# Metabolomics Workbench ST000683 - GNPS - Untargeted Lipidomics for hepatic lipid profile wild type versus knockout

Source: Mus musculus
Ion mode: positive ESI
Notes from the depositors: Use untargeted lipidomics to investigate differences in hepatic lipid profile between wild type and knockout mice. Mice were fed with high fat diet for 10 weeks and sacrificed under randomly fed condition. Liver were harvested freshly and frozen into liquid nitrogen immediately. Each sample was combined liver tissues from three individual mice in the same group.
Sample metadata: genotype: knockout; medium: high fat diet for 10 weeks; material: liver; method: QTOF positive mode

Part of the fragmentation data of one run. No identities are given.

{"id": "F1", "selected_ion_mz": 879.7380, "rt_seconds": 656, "peaks": [[606.5535, 100], [578.5227, 91], [580.5364, 79], [605.5493, 58], [579.5328, 53], [577.5200, 52], [604.5388, 5], [552.5048, 4], [862.7929, 4], [607.5635, 3]]}

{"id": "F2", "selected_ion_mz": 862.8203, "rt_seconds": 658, "peaks": [[862.8115, 100], [565.5543, 88], [589.5528, 87], [563.5334, 52], [575.5012, 18], [577.5167, 17], [845.7962, 16], [561.5219, 16], [603.5311, 12], [591.5712, 7]]}

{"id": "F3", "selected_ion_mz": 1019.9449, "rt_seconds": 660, "peaks": [[1019.9306, 100], [937.8190, 62], [102.1286, 6], [938.8039, 5], [369.3469, 4], [103.1316, 2], [938.8494, 2], [104.0703, 2]]}

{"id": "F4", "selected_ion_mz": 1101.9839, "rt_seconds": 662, "peaks": [[1101.9792, 100], [828.7110, 19], [578.5214, 10], [577.5156, 10], [802.6948, 9], [803.7121, 8], [1084.7950, 8], [829.7245, 6], [603.5360, 5], [827.7137, 5]]}

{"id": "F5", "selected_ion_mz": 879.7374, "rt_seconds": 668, "peaks": [[879.7471, 100], [606.5524, 17], [578.5242, 16], [580.5350, 16], [579.5298, 15], [605.5474, 11], [577.5210, 8], [604.5392, 3], [597.4852, 2], [623.5034, 2]]}

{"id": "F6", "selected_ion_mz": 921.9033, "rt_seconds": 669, "peaks": [[648.6008, 100], [622.5856, 97], [578.5215, 74], [577.5190, 50], [592.5375, 48], [621.5806, 48], [634.5844, 45], [647.5969, 45], [591.5336, 26], [620.5695, 23]]}

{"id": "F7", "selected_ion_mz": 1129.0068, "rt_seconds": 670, "peaks": [[1129.0106, 100], [855.7434, 35], [829.7296, 20], [577.5180, 17], [575.5034, 11], [1111.9855, 6], [827.7106, 5], [831.7433, 5], [603.5309, 4], [605.5457, 4]]}

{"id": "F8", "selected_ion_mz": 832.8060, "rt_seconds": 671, "peaks": [[832.8087, 100], [535.5450, 31], [561.5599, 27], [559.5485, 23], [533.5291, 16], [184.0734, 8], [649.5118, 8], [773.5142, 7], [503.4809, 4], [531.5186, 3]]}

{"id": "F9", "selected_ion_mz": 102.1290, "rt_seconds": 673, "peaks": [[102.1281, 100], [60.0472, 39], [60.0837, 34], [58.0676, 11], [74.0979, 7], [72.0825, 3], [57.0716, 2]]}

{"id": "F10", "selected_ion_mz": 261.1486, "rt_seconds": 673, "peaks": [[98.9772, 100], [261.1453, 66], [140.0055, 54], [141.0004, 49], [159.0331, 40], [201.0791, 34], [160.0010, 25], [160.0376, 25], [88.1163, 24], [203.0966, 23]]}

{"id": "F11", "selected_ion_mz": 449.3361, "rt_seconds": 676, "peaks": [[449.3396, 100], [59.0627, 51], [59.0877, 3], [88.1126, 3], [366.2617, 2]]}

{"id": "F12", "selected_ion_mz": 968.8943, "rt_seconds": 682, "peaks": [[968.8908, 100], [619.6011, 34], [951.8740, 30], [647.6292, 19], [669.6144, 16], [695.6315, 10], [621.6173, 7], [653.5457, 6], [667.6013, 6], [593.5864, 5]]}

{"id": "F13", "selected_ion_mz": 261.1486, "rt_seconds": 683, "peaks": [[98.9769, 100], [158.9952, 62], [140.0020, 37], [244.1595, 37], [219.1204, 29], [141.0067, 28], [201.0246, 28], [141.0519, 23], [99.9783, 20], [88.1110, 19]]}

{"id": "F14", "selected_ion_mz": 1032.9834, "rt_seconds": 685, "peaks": [[1032.9896, 100], [1015.9578, 67], [759.7189, 9], [239.2364, 6], [777.7366, 3], [509.4620, 2]]}

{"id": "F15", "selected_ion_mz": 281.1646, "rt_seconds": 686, "peaks": [[151.0285, 100], [150.0268, 83], [149.0235, 67], [281.1657, 23], [207.0910, 18], [206.0903, 8], [121.0297, 4], [205.0838, 4], [123.0344, 4], [122.0317, 4]]}

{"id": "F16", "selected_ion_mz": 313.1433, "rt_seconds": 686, "peaks": [[149.0235, 100], [91.0548, 60], [205.0879, 21], [296.2010, 9], [278.2140, 6], [212.1325, 4], [296.2219, 4], [65.0407, 4], [150.0294, 4], [128.0707, 3]]}

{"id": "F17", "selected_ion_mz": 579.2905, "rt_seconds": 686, "peaks": [[301.1413, 100], [579.2939, 15]]}

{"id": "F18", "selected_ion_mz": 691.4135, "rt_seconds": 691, "peaks": [[413.2659, 100], [301.1400, 26], [691.4180, 26]]}

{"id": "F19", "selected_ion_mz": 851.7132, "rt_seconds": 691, "peaks": [[578.5220, 100], [577.5181, 48], [552.5049, 43], [551.5015, 22]]}

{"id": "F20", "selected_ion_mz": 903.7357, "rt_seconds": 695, "peaks": [[604.5388, 100], [603.5352, 54], [606.5513, 16], [630.5538, 15], [602.5224, 12], [886.7912, 10], [605.5488, 9], [576.5062, 8], [578.5199, 8], [629.5474, 7]]}

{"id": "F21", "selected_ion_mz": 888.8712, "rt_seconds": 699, "peaks": [[589.5905, 100], [589.5177, 44], [591.5341, 38], [601.5175, 32], [603.5323, 32], [591.6050, 22], [531.5117, 21], [615.5328, 17], [871.7731, 12], [575.5018, 11]]}

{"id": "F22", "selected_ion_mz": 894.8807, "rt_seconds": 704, "peaks": [[621.6165, 100], [593.5857, 73], [894.8718, 60], [877.8555, 14], [575.5018, 10], [607.5634, 8], [549.4872, 8], [877.7216, 7], [579.5325, 7], [551.5023, 7]]}

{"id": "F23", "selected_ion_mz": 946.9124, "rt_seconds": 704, "peaks": [[946.9047, 100], [647.6335, 88], [673.6522, 32], [649.6483, 22], [645.6163, 18], [929.8802, 16], [619.6034, 8], [603.5363, 8], [577.5169, 6], [601.5182, 6]]}

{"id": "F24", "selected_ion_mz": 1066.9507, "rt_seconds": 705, "peaks": [[1066.9540, 100], [1049.9287, 56], [793.6868, 44], [177.1641, 17], [444.3753, 15], [537.4461, 15], [603.5130, 5], [899.7791, 5], [347.2720, 3], [285.2581, 2]]}

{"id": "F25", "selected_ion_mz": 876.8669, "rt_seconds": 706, "peaks": [[577.5172, 100], [603.5330, 82], [579.5267, 10], [576.5071, 9], [859.7729, 9], [578.5225, 9], [602.5219, 8], [575.5029, 8], [265.2529, 4], [605.5424, 3]]}

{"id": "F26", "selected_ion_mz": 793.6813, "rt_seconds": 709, "peaks": [[793.6855, 100], [537.4432, 14], [652.5391, 12], [444.3731, 5], [177.1638, 3], [401.3214, 1], [657.5632, 1], [321.2603, 1], [669.5632, 1], [347.2708, 1]]}

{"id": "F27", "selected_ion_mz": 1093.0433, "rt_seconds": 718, "peaks": [[1093.0277, 100], [819.7784, 49], [791.7464, 15], [1076.0192, 5], [551.5023, 4], [1075.9520, 4], [579.5311, 2], [771.7236, 2], [1027.8452, 2]]}

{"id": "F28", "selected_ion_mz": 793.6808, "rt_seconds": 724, "peaks": [[793.6852, 100], [652.5389, 22], [537.4466, 14], [177.1641, 4], [444.3731, 3], [321.2555, 1], [603.5057, 1], [651.5552, 1], [657.5616, 1], [401.3165, 1]]}

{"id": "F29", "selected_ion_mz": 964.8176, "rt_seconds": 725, "peaks": [[882.7581, 100], [964.8241, 98], [879.7419, 80], [906.7681, 5], [881.7537, 5], [880.7408, 4]]}

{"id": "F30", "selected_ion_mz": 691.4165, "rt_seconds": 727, "peaks": [[413.2662, 100], [691.4149, 33], [301.1413, 31]]}

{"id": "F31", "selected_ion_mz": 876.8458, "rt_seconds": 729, "peaks": [[577.5173, 100], [603.5330, 80], [579.5272, 9], [578.5231, 8], [576.5062, 8], [859.7709, 8], [602.5223, 7], [575.5032, 7], [265.2518, 3]]}

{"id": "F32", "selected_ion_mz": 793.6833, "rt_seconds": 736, "peaks": [[793.6840, 100], [537.4477, 11], [652.5354, 9], [177.1620, 5], [321.2568, 4], [603.5054, 2], [669.5563, 2], [365.3210, 2], [347.2710, 1], [643.5443, 1]]}

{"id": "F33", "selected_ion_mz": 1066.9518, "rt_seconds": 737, "peaks": [[1066.9528, 100], [793.6848, 34], [1049.9263, 21], [177.1634, 9], [537.4435, 7], [603.5151, 4], [321.2575, 3], [669.5617, 3], [657.5581, 2], [347.2705, 2]]}

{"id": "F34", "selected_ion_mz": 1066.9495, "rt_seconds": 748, "peaks": [[1066.9524, 100], [1049.9257, 24], [793.6857, 22], [603.5131, 8], [537.4454, 7], [177.1634, 7], [347.2717, 3], [899.7847, 3], [269.2262, 2], [657.5609, 2]]}
